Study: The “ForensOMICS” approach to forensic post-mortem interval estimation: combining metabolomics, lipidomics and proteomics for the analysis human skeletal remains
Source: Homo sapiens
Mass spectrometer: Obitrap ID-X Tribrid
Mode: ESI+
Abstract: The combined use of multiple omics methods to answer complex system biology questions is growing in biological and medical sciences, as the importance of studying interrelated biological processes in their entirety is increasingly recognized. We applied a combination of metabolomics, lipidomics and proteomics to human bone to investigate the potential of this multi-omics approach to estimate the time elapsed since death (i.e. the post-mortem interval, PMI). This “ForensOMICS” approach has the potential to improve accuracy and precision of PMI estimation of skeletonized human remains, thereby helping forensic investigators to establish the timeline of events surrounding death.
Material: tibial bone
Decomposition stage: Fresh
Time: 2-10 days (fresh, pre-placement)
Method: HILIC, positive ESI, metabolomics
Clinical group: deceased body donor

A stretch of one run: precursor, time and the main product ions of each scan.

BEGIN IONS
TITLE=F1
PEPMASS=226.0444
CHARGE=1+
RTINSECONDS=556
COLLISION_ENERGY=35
54.0314 68
71.0189 63
98.0957 69
215.0695 65
226.0443 999
END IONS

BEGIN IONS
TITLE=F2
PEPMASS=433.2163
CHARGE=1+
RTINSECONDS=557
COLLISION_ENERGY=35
70.0647 31
70.8986 20
82.0054 18
86.0596 21
112.9196 16
118.0604 18
208.1044 46
232.9607 19
265.1256 33
336.1140 18
336.1602 28
350.7675 19
388.1942 36
415.2064 44
433.2157 999
END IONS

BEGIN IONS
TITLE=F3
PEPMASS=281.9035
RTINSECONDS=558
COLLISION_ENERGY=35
76.0455 334
90.9763 999
113.0390 335
177.1068 390
180.8121 369
182.7767 407
182.8457 360
206.1575 454
223.9776 365
END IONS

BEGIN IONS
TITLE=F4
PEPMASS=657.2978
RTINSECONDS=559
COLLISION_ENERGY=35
98.0270 57
110.0627 68
111.9920 70
123.9022 63
136.0751 112
148.8439 70
163.0486 76
182.0066 59
193.2305 60
197.1025 151
210.2293 62
439.4726 55
488.9033 67
494.2346 71
544.0998 63
657.2962 999
END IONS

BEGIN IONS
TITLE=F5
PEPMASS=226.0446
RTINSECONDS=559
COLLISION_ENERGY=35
69.8929 410
71.1052 387
90.0129 329
116.9713 566
117.9793 486
120.9089 310
126.8846 400
141.1646 399
162.0415 410
226.0444 999
END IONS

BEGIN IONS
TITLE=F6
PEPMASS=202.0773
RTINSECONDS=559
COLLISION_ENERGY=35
65.0558 28
194.0798 31
202.0769 999
END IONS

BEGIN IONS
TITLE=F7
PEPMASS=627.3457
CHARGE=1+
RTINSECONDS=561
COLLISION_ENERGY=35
136.0018 104
155.0806 102
183.1482 147
297.1551 105
302.1675 114
429.4436 123
457.2489 138
481.2751 171
494.4169 114
627.3440 999
END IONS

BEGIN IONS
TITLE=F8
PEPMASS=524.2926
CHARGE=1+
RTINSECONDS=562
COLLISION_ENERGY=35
70.0648 95
84.9002 38
98.0594 42
109.9766 37
126.0544 43
197.0916 79
224.2563 39
237.1340 48
254.1604 108
294.1546 70
524.2928 999
END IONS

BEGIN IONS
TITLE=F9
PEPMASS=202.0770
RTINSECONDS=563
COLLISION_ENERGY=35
102.0909 45
119.8921 36
131.8889 37
141.9158 39
188.9751 33
193.2366 33
202.0769 999
END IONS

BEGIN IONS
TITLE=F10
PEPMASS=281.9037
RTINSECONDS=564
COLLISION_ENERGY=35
73.0282 208
82.0796 212
90.9761 999
186.1915 208
279.9098 235
END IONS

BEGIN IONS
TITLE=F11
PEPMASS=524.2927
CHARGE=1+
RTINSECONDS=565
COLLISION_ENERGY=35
70.0649 147
72.9536 98
86.0274 104
101.0329 82
237.0779 95
281.7373 80
295.0040 100
426.1571 90
486.5148 98
511.0461 102
524.2925 999
END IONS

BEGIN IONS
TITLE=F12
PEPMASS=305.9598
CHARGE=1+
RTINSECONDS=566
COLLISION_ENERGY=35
83.0558 32
95.1174 32
136.8218 32
169.9850 999
183.1662 35
219.1731 111
245.0847 38
END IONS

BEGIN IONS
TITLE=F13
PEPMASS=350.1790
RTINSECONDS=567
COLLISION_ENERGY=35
65.9040 42
69.8832 43
90.9761 215
124.1657 43
179.0421 72
205.0579 52
207.8593 51
350.1793 999
END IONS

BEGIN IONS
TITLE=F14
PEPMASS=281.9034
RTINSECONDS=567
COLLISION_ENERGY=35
56.7938 306
67.3078 312
90.9763 965
101.7047 318
116.5634 288
126.7758 325
147.3488 572
147.3579 737
147.3661 538
147.3764 288
147.3843 364
173.4614 999
253.9708 328
END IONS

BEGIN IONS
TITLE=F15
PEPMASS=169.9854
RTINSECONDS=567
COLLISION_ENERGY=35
64.0669 116
85.9578 138
105.1063 120
169.9852 999
END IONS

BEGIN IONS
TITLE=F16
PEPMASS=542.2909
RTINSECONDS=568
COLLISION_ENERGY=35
95.9278 101
169.1328 383
197.1271 148
217.9138 113
254.1494 215
300.7490 108
325.1854 148
398.3055 109
505.4863 126
542.2903 999
END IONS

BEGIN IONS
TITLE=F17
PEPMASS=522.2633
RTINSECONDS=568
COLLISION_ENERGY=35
169.9848 31
293.6887 28
350.1795 68
379.1699 38
436.9986 30
478.2372 95
519.1309 27
522.2626 999
END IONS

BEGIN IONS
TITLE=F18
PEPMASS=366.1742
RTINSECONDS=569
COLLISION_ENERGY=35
81.0735 72
171.0098 76
222.1200 120
253.8423 78
366.1745 999
END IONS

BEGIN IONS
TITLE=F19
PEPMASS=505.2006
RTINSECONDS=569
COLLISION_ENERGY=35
81.0455 49
89.0592 63
101.8767 41
307.1364 151
505.2008 999
END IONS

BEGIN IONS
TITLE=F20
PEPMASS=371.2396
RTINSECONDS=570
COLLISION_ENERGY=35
70.0648 328
185.1275 999
231.1545 188
253.2982 172
301.8232 206
END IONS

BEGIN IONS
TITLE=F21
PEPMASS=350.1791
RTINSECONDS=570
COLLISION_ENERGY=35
74.0741 113
90.9761 999
140.9846 143
263.1533 141
300.9200 128
346.7829 140
350.1808 728
END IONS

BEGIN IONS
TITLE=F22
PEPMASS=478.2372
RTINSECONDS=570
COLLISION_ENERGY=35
83.9098 87
85.0568 103
125.0182 93
173.0766 97
342.6834 101
364.1903 95
390.9409 102
402.2521 88
465.2668 93
478.2370 999
END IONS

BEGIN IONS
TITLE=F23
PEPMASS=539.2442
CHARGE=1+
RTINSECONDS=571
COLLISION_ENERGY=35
74.0747 616
86.9527 584
89.0593 821
144.0639 561
148.9342 504
234.9637 618
296.1223 999
363.7572 616
369.2128 698
END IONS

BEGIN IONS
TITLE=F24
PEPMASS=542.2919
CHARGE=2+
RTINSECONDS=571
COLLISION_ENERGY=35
109.0361 83
123.3588 89
125.5178 102
125.7167 82
128.3457 92
134.1318 98
137.6280 91
173.4590 999
196.8213 97
197.6109 99
203.0935 112
253.8024 107
254.1481 215
260.5433 106
263.1617 109
269.2134 108
296.2145 107
318.9130 124
380.5998 123
489.2180 113
542.2925 943
1060.4567 131
END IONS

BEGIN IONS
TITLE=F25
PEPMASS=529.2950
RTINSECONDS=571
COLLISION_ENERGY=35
92.9477 957
138.0626 999
249.8282 851
348.0401 949
427.0984 939
END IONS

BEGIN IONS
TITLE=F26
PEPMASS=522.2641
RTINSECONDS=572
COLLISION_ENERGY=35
79.8822 45
136.8721 51
268.2811 52
425.8302 59
478.2370 63
522.2629 999
END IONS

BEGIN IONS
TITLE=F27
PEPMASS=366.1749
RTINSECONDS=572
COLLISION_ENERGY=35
117.1523 321
169.2209 272
336.1631 707
366.1743 999
END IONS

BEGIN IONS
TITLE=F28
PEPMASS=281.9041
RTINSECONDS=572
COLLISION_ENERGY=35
83.4325 220
90.9762 999
144.2610 236
147.3207 265
147.3398 233
147.3474 440
147.3571 417
147.3680 331
147.3760 392
147.3862 337
173.4576 291
173.4641 311
182.8243 231
242.5329 238
277.8555 238
END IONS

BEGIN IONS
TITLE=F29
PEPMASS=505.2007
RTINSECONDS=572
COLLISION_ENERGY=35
70.9986 65
89.0593 169
109.9132 63
116.0277 72
133.0853 92
184.1121 75
204.8813 68
205.7761 72
307.1357 84
441.7500 77
505.2003 999
END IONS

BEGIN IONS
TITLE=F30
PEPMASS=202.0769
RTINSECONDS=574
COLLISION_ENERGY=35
64.9789 30
65.0080 32
70.0647 30
95.9716 34
112.9341 33
155.1285 32
202.0769 999
END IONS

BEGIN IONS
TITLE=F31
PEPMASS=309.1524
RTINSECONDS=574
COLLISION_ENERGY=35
59.0488 477
70.8965 94
130.9513 85
145.9754 103
147.0419 86
160.1696 80
194.1448 86
214.1478 94
309.1524 999
END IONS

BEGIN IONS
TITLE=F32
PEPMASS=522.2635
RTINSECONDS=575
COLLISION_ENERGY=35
86.9479 101
122.9784 114
123.9217 110
344.3200 115
373.2350 109
391.4621 118
465.3619 113
522.2626 999
END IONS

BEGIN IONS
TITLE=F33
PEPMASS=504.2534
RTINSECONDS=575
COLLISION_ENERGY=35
348.1638 218
405.1850 189
499.2443 48
504.2531 999
END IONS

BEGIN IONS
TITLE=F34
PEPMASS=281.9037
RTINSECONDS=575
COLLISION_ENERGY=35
64.9118 249
90.9762 999
146.8679 269
210.1409 274
244.2030 249
248.1938 263
260.3103 303
261.8623 260
END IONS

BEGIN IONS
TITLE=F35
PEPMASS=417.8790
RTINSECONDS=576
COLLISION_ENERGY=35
74.0812 140
90.9762 999
95.1040 144
103.0518 137
281.9037 177
294.0388 124
312.7701 113
343.9498 145
END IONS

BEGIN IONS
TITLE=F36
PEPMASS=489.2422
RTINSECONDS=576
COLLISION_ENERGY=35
70.0647 55
73.9606 46
103.0234 47
145.8797 59
288.2104 53
349.1897 48
432.6641 60
489.2421 999
END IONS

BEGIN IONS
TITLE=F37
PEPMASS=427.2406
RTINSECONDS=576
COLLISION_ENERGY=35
70.0648 291
79.0036 296
346.7505 264
349.9268 259
358.7225 246
412.0273 306
427.2407 999
END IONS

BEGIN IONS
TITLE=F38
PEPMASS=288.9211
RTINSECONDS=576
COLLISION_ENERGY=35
57.0696 270
90.9762 999
171.1372 234
220.9335 377
END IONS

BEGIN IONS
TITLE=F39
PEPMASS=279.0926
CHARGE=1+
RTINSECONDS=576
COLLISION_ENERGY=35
68.0349 954
138.0679 889
138.0964 843
174.2128 828
193.8537 802
216.0293 947
249.8573 999
END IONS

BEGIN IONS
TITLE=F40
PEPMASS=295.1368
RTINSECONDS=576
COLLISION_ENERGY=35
78.0523 144
90.9761 999
103.9788 134
128.0376 131
158.9635 390
177.8858 147
198.9804 138
204.8070 124
250.1353 131
277.2131 155
295.1368 776
END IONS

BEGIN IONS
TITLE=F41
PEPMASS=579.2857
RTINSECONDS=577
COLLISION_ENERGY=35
82.1134 31
85.0750 38
89.0590 98
133.0852 65
205.1945 31
224.7973 37
235.0324 32
289.8748 31
300.3184 32
350.1785 58
352.1585 46
379.1672 40
388.1722 31
423.1966 70
438.8424 32
444.2736 31
449.8680 34
480.2164 89
531.6824 43
535.2579 94
579.2836 999
END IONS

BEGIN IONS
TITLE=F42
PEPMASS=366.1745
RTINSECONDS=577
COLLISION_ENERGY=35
127.1225 161
210.8574 132
279.1414 351
293.0682 154
366.1746 999
END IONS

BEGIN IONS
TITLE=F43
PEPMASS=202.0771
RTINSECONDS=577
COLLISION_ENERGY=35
56.7289 39
62.4534 41
65.1472 39
67.1079 40
67.4670 36
84.1898 39
102.0906 61
114.5780 43
147.3245 42
147.3350 49
147.3440 48
147.3540 70
147.3637 70
147.3730 54
150.3007 39
161.8400 40
173.4585 69
202.0769 999
END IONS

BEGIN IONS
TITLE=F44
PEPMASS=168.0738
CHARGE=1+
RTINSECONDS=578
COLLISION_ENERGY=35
81.0559 433
84.9594 999
123.9355 525
124.1248 420
END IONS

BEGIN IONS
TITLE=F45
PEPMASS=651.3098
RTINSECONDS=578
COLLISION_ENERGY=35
81.8837 468
122.9747 485
165.1755 547
268.1273 647
275.9659 526
296.1229 999
351.8728 547
353.2170 472
409.1720 807
453.2455 777
466.1906 984
563.2418 742
633.2965 623
END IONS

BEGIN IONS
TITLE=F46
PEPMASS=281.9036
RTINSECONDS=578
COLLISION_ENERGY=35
57.8449 180
82.8343 177
90.7352 190
90.9762 523
93.7036 195
109.1008 192
113.6877 185
132.0171 216
142.4679 160
154.4543 159
156.4468 181
173.4607 999
191.5246 185
227.6286 230
END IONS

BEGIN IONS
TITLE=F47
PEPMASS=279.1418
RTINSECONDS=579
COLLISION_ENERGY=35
57.0695 41
80.0985 38
95.0484 49
149.0225 201
149.1306 38
164.0641 37
172.8473 45
173.0507 94
173.9493 43
201.0455 103
219.0558 999
279.1416 402
END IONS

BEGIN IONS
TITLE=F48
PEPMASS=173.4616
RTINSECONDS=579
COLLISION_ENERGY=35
50.1683 340
52.0343 316
59.8368 345
65.9494 323
66.7999 356
70.8018 335
70.8205 373
73.4242 375
83.2376 357
87.2444 358
95.8290 348
108.7052 394
123.3609 381
128.4850 361
173.4591 999
END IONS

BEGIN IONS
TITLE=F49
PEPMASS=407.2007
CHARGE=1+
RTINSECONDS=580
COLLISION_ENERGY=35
67.9542 59
84.8649 52
92.8937 50
97.1174 54
240.1646 55
251.1109 112
268.3359 49
308.1314 136
310.2224 52
407.2005 999
END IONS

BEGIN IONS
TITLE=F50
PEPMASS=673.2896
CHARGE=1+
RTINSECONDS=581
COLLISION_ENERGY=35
244.9374 17
247.9058 16
378.1744 29
460.1779 113
475.2252 116
628.2677 25
673.2874 999
END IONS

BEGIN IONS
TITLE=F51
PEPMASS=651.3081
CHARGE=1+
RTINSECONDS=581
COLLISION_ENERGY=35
91.1106 268
132.9204 274
145.9833 234
177.1106 226
186.1230 454
235.9051 251
268.1291 339
296.1230 466
323.9684 225
326.2558 250
409.1720 382
453.2447 999
466.1910 825
633.2950 474
END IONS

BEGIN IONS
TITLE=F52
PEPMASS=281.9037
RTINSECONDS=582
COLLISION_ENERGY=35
90.9760 999
92.9164 429
188.1157 442
247.2351 456
278.0005 435
END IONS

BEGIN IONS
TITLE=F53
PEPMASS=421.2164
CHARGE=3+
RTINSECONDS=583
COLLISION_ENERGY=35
121.3863 27
122.1834 33
123.2696 29
133.6452 35
147.7872 35
173.4628 304
184.8503 38
203.1742 37
216.9219 53
229.5981 44
335.4432 45
421.2155 999
1057.5356 51
END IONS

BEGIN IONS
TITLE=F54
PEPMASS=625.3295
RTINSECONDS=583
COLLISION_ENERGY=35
80.0851 197
169.1324 269
170.0989 172
186.8143 199
272.1586 264
285.1520 198
329.1837 188
506.6869 178
534.5869 216
625.3328 999
END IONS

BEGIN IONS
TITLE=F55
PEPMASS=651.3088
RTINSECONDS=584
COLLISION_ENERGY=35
89.0592 975
216.0353 665
274.0489 628
305.0443 636
453.2459 999
END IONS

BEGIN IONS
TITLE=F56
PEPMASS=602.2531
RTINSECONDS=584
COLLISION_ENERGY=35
80.1019 19
89.0591 40
120.0767 18
156.1108 26
232.2368 23
295.9130 22
392.8038 21
404.1891 145
410.1595 26
460.1785 100
602.2513 999
END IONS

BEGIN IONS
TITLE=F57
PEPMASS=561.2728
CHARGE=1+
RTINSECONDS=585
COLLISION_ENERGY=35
224.7636 26
250.0295 21
258.1870 21
291.1412 36
348.1629 35
433.2102 87
454.6822 21
516.2525 44
561.2737 999
END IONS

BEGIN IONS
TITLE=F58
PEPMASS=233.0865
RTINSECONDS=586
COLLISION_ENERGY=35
62.9244 97
82.0368 91
89.0172 84
142.9722 108
168.1356 100
233.0864 999
END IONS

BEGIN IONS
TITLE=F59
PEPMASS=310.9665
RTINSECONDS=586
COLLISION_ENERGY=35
90.9760 655
92.0487 294
137.1680 310
168.0028 314
234.9508 999
254.0512 290
282.9718 542
292.9071 353
END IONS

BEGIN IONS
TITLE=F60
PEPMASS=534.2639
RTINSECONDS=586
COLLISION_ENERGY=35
78.9812 24
84.9602 22
89.0590 34
133.0850 63
255.9912 24
258.0049 24
293.1578 27
386.1797 24
430.2704 28
504.2545 33
516.2543 26
534.2628 999
END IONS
